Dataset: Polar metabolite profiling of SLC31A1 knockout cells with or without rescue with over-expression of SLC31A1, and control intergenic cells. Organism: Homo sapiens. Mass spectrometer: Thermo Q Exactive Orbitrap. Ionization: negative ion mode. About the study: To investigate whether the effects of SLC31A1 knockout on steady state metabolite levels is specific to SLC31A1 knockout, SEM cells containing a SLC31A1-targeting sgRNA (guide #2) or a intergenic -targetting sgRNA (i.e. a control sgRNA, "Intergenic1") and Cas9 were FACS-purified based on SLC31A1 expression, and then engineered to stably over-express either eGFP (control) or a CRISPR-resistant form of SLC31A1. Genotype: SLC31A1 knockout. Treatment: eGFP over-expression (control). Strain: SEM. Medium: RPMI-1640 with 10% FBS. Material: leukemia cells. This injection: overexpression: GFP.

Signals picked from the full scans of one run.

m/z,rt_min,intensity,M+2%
106.041,0.11,3.0e6,-
132.057,0.11,2.1e6,-
172.958,0.11,1.6e6,-
107.036,0.11,1.4e6,-
171.068,0.11,1.2e6,-
145.052,0.11,9.5e5,-
232.925,0.11,9.4e5,-
109.041,0.11,8.4e5,-
157.052,0.11,7.8e5,-
131.036,0.11,7.6e5,-
130.041,0.11,7.4e5,-
133.052,0.11,7.2e5,-
121.052,0.11,7.0e5,-
148.052,0.11,6.7e5,-
120.057,0.11,6.5e5,-
163.063,0.11,6.4e5,-
159.068,0.11,6.4e5,-
114.936,0.11,6.0e5,-
154.947,0.11,5.7e5,-
134.036,0.11,5.4e5,-
186.078,0.11,4.9e5,-
118.041,0.11,4.8e5,-
136.052,0.11,4.7e5,-
175.062,0.11,4.5e5,-
198.078,0.11,4.5e5,-
147.068,0.11,4.4e5,-
122.036,0.11,4.1e5,-
189.078,0.11,3.8e5,-
177.078,0.11,3.6e5,-
292.892,0.11,3.4e5,-
105.046,0.11,3.3e5,-
144.057,0.11,3.3e5,-
225.089,0.11,3.2e5,-
150.067,0.11,3.2e5,-
124.052,0.11,3.2e5,-
123.056,0.11,3.0e5,-
185.083,0.11,2.9e5,-
370.869,0.11,2.8e5,-
121.041,0.11,2.7e5,-
237.090,0.11,2.6e5,-
116.929,0.21,1.9e6,-
83.025,0.50,5.9e5,-
128.035,0.58,1.7e6,-
114.936,0.63,3.1e5,-
232.925,0.73,5.5e5,-
145.052,0.73,2.7e5,-
138.020,0.75,2.4e6,-
128.035,0.83,1.5e6,-
135.945,0.85,1.2e6,-
114.936,0.85,2.7e5,-
128.035,0.95,1.4e6,-
107.036,1.00,1.1e6,-
95.980,1.00,9.3e5,-
145.052,1.00,5.3e5,-
232.925,1.00,5.1e5,-
171.068,1.00,4.9e5,-
213.982,1.00,4.6e5,-
121.052,1.00,4.4e5,-
148.052,1.00,4.1e5,-
163.063,1.00,4.0e5,-
131.036,1.00,3.4e5,-
159.068,1.00,3.4e5,-
157.052,1.00,3.3e5,-
82.041,1.00,3.1e5,-
175.062,1.00,2.8e5,-
81.046,1.00,2.6e5,-
105.936,1.06,2.7e5,-
232.925,1.17,6.5e5,-
114.936,1.17,3.0e5,-
232.925,1.47,5.0e5,-
790.939,1.50,3.1e5,-
819.519,1.58,9.3e5,-
907.532,1.58,2.9e5,-
883.535,1.60,3.1e6,-
865.504,1.60,2.8e6,-
834.530,1.60,2.8e6,-
836.544,1.60,2.2e6,-
747.519,1.60,2.1e6,-
911.566,1.60,8.4e5,-
746.513,1.60,6.9e5,-
123.902,1.60,6.2e5,-
857.519,1.60,5.8e5,-
489.278,1.60,5.4e5,-
163.063,1.60,4.2e5,-
821.533,1.60,4.2e5,-
98.398,1.60,4.0e5,-
881.519,1.60,2.9e5,-
132.868,1.60,2.7e5,-
473.283,1.62,1.2e6,-
395.263,1.62,6.0e5,-
748.527,1.63,2.0e6,-
868.571,1.63,1.9e6,-
764.524,1.63,1.9e6,-
870.586,1.63,1.4e6,-
760.515,1.63,1.3e6,-
861.550,1.63,1.2e6,-
775.551,1.63,1.0e6,-
381.247,1.63,1.0e6,-
353.216,1.63,1.0e6,-
810.530,1.63,8.8e5,-
945.354,1.63,8.7e5,21
909.550,1.63,8.3e5,-
812.546,1.63,8.2e5,-
393.769,1.63,7.6e5,-
165.041,1.63,6.2e5,-
913.580,1.63,4.7e5,-
773.535,1.63,4.5e5,-
961.331,1.63,4.4e5,-
465.305,1.63,3.8e5,-
777.561,1.63,2.9e5,-
98.396,1.63,2.9e5,-
816.540,1.63,2.9e5,-
808.514,1.63,2.6e5,-
647.248,1.63,2.6e5,-
722.514,1.66,1.6e6,-
786.530,1.66,1.3e6,-
866.555,1.66,1.2e6,-
536.506,1.66,1.2e6,-
863.565,1.66,1.1e6,-
325.169,1.66,1.1e6,-
367.231,1.66,1.0e6,-
751.549,1.66,9.5e5,-
132.057,1.66,9.4e5,-
107.036,1.66,9.3e5,-
892.571,1.66,9.0e5,-
699.498,1.66,7.4e5,-
673.482,1.66,6.7e5,-
774.544,1.66,6.6e5,-
738.510,1.66,5.8e5,-
840.539,1.66,3.9e5,-
839.564,1.66,3.6e5,-
474.287,1.66,3.5e5,-
421.227,1.66,3.4e5,-
337.184,1.68,8.8e5,-
871.591,1.68,8.3e5,-
776.557,1.68,8.0e5,-
311.184,1.68,7.6e5,-
745.559,1.68,7.2e5,-
896.601,1.68,5.8e5,-
714.508,1.68,5.5e5,-
313.078,1.68,5.0e5,-
312.291,1.68,4.8e5,-
575.995,1.68,4.2e5,-
311.145,1.68,4.0e5,-
130.931,1.68,3.8e5,-
399.254,1.70,5.3e5,-
354.219,1.70,2.8e5,-
155.993,1.71,3.6e6,-
818.557,1.71,2.3e6,-
183.012,1.71,2.3e6,-
314.168,1.71,2.2e6,-
311.188,1.71,1.6e6,-
686.422,1.71,1.2e6,-
894.587,1.71,1.1e6,-
700.437,1.71,9.5e5,-
394.271,1.71,4.9e5,-
114.936,1.71,4.7e5,-
463.266,1.71,3.6e5,-
409.236,1.71,3.2e5,-
311.316,1.71,3.2e5,-
409.167,1.71,2.9e5,-
355.195,1.71,2.9e5,-
451.952,1.73,2.8e5,-
766.542,1.74,3.2e6,-
742.540,1.74,2.1e6,-
265.148,1.74,1.7e6,-
764.564,1.74,1.4e6,-
842.555,1.74,1.4e6,-
844.570,1.74,1.3e6,-
672.406,1.74,1.1e6,-
698.559,1.74,5.9e5,-
645.451,1.74,3.9e5,-
798.248,1.76,2.1e6,-
763.204,1.76,2.1e6,-
750.545,1.76,1.5e6,-
325.148,1.76,9.9e5,-
313.148,1.76,8.7e5,-
81.688,1.76,6.7e5,-
269.122,1.76,6.6e5,-
225.010,1.76,6.6e5,-
321.153,1.76,5.3e5,-
671.467,1.76,5.2e5,-
83.245,1.76,4.5e5,-
283.137,1.78,3.7e6,-
341.179,1.78,1.2e6,-
314.951,1.78,9.7e5,-
180.012,1.79,3.7e6,-
323.169,1.79,3.5e6,-
295.137,1.79,3.5e6,-
763.562,1.79,3.0e6,-
249.153,1.79,2.8e6,-
260.992,1.79,2.6e6,-
226.009,1.79,2.4e6,-
227.202,1.79,2.0e6,-
305.019,1.79,1.9e6,-
123.999,1.79,1.6e6,-
363.978,1.79,1.6e6,-
327.164,1.79,1.6e6,-
388.061,1.79,1.5e6,-
168.966,1.79,1.5e6,-
